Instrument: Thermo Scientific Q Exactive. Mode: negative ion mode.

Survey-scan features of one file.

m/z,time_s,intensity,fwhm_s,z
129.092,273,1.8e5,58,-
297.145,273,1.4e5,26,-
124.052,274,1.2e5,7,-
119.050,275,6.4e4,23,-
119.077,276,1.8e5,6,-
141.071,276,7.2e4,7,-
165.041,277,1.1e5,11,-
122.025,277,8.8e4,5,-
82.041,277,5.6e4,149,-
152.048,278,5.4e4,4,-
115.015,278,5.0e4,152,-
118.994,278,1.7e5,5,-
163.040,278,7.7e4,63,-
130.040,278,7.0e4,7,-
135.045,279,1.8e5,148,-
123.963,280,1.0e5,6,-
140.963,280,7.3e4,6,-
85.974,280,6.1e4,6,-
124.052,282,1.1e5,5,-
119.077,283,1.7e5,7,-
130.135,283,6.0e4,8,-
165.040,283,8.3e4,2,-
141.071,284,7.7e4,7,-
116.112,284,5.4e4,7,-
136.863,285,6.0e4,9,-
123.963,286,8.8e4,7,-
85.974,286,5.9e4,8,-
130.040,286,5.3e4,8,-
140.963,287,8.1e4,7,-
146.908,287,6.4e4,2,-
238.025,287,5.2e4,42,-
151.040,287,1.6e5,194,-
165.040,287,1.0e5,5,-
136.863,287,5.7e4,3,-
265.044,288,1.4e5,36,-
210.981,289,5.2e4,46,-
181.966,290,1.4e5,74,-
119.077,290,1.6e5,5,-
327.063,290,1.1e5,44,-
116.112,290,9.9e4,13,-
124.052,290,9.7e4,8,-
106.024,290,6.3e4,13,-
130.135,290,4.7e4,5,-
183.963,291,4.6e4,49,-
118.993,291,1.6e5,3,-
202.048,292,1.5e5,45,-
147.093,293,5.0e4,130,-
119.077,293,1.8e5,19,-
235.181,293,8.1e4,67,-
269.248,294,9.8e4,67,-
167.010,294,6.2e4,56,-
284.051,294,4.5e4,34,-
118.993,294,1.8e5,7,-
262.069,294,1.6e5,42,-
119.050,296,5.5e4,18,-
148.970,296,7.2e4,30,-
293.963,297,1.2e5,23,-
355.982,297,1.2e5,26,-
378.940,297,4.9e4,20,-
117.046,298,4.7e4,64,-
121.944,299,4.7e4,52,-
119.947,299,1.4e5,40,-
87.020,300,8.3e4,176,-
85.974,300,4.8e4,15,-
440.959,300,4.4e4,19,-
106.041,301,1.7e5,5,-
269.212,301,7.8e4,73,-
165.041,302,1.0e5,19,-
118.993,302,1.8e5,11,-
222.015,302,1.3e5,48,-
213.015,302,6.0e4,8,-
231.943,302,4.6e4,24,-
225.015,303,2.6e5,17,-
200.023,303,1.2e5,5,-
183.037,303,9.7e4,14,-
124.984,303,2.9e5,25,-
101.981,303,1.2e5,21,-
145.971,303,1.0e5,11,-
172.958,303,9.4e4,15,-
157.976,303,5.1e4,60,-
116.032,305,1.2e5,13,-
144.975,305,6.3e4,17,-
183.004,305,1.8e5,83,-
106.025,305,6.0e4,8,-
293.176,306,2.6e5,17,1
248.977,306,7.4e4,26,-
176.984,306,5.5e4,35,-
211.000,307,1.1e5,60,-
200.174,307,4.6e4,86,-
271.228,307,4.5e4,130,-
140.964,308,8.8e4,20,-
191.108,308,6.4e4,70,-
225.926,308,5.1e4,14,-
253.144,308,1.0e5,13,-
224.165,308,8.2e4,29,-
227.165,308,6.1e4,20,-
213.150,309,9.6e4,5,-
185.118,309,7.9e4,175,-
123.056,309,6.1e4,140,-
270.207,309,5.4e4,5,-
116.112,309,1.4e5,10,-
141.071,309,1.1e5,8,-
241.144,309,5.5e4,8,-
199.134,310,7.3e4,6,-
145.051,311,2.2e5,33,-
211.097,311,1.4e5,5,-
305.172,311,6.2e4,8,-
180.030,311,4.6e4,91,-
171.103,311,2.0e5,177,-
165.040,311,7.3e4,6,-
228.084,312,9.9e4,5,-
164.035,312,7.4e4,76,-
98.967,312,2.2e5,16,-
116.973,312,1.8e5,21,-
290.103,312,1.1e5,5,-
185.082,312,1.0e5,108,-
124.052,312,9.8e4,13,-
127.040,312,8.1e4,178,-
352.122,312,7.4e4,5,-
118.970,312,7.1e4,10,-
119.076,313,2.0e5,8,-
95.025,313,2.0e5,178,-
141.070,313,1.4e5,8,-
105.019,313,8.7e4,22,-
106.024,313,8.2e4,8,-
140.964,313,7.1e4,3,-
100.023,313,5.6e4,15,-
173.118,313,5.2e4,54,-
198.075,313,2.1e5,22,-
228.160,313,1.8e5,14,-
197.808,313,1.0e5,10,-
142.996,313,8.3e4,25,-
214.145,313,6.3e4,22,-
134.895,314,1.5e5,17,-
127.001,314,1.4e5,38,-
195.811,314,8.1e4,9,-
144.012,314,4.9e4,11,-
199.805,314,4.8e4,12,-
134.866,315,3.1e5,29,-
120.035,315,3.1e5,112,-
146.908,316,1.2e5,9,-
136.862,316,8.0e4,28,-
160.842,316,8.9e4,9,-
117.069,316,7.7e4,31,-
162.839,316,7.5e4,9,-
136.892,316,5.7e4,12,-
118.993,317,2.3e5,5,-
165.019,317,2.1e5,20,-
116.031,317,1.7e5,11,-
118.076,317,8.9e4,28,-
183.102,317,6.3e4,193,-
117.056,318,1.7e5,75,-
140.963,318,1.6e5,7,-
169.087,318,9.6e4,194,-
418.001,318,5.9e4,9,-
130.992,318,4.5e4,43,-
79.957,318,1.5e5,18,-
355.981,318,1.0e5,9,-
293.963,318,8.0e4,11,-
310.996,318,6.4e4,8,-
243.160,318,6.1e4,46,-
211.946,318,4.5e4,11,-
127.897,319,3.1e5,45,-
209.949,319,3.0e5,12,-
119.077,319,1.7e5,8,-
116.112,319,1.3e5,8,-
141.071,319,1.2e5,8,-
106.025,319,8.1e4,8,-
187.861,319,7.8e4,13,-
273.000,319,6.1e4,9,-
269.964,319,5.6e4,10,-
189.858,319,5.3e4,11,-
114.936,319,1.9e5,46,-
143.915,319,8.0e4,18,-
246.003,319,6.9e4,14,-
158.090,319,5.7e4,32,-
181.009,320,1.1e5,39,-
138.860,320,5.1e4,28,-
206.010,321,3.6e5,18,-
116.032,321,1.5e5,6,-
99.926,321,8.0e4,22,-
180.923,321,6.8e4,22,-
144.030,321,5.3e4,27,-
90.971,321,4.7e4,22,-
118.993,322,1.4e5,4,-
116.112,322,1.2e5,3,-
116.935,322,8.6e4,45,-
136.863,322,2.6e5,29,-
105.955,323,9.7e4,9,-
235.953,323,5.0e4,11,-
155.874,323,8.0e4,33,-
514.672,323,5.2e4,4,-
162.960,323,4.7e4,15,-
254.982,324,2.2e5,15,-
174.992,324,2.0e5,42,-
140.963,324,1.6e5,26,-
237.091,324,1.5e5,12,-
525.664,324,7.5e4,5,2
132.982,324,7.2e4,24,-
288.013,324,6.8e4,15,-
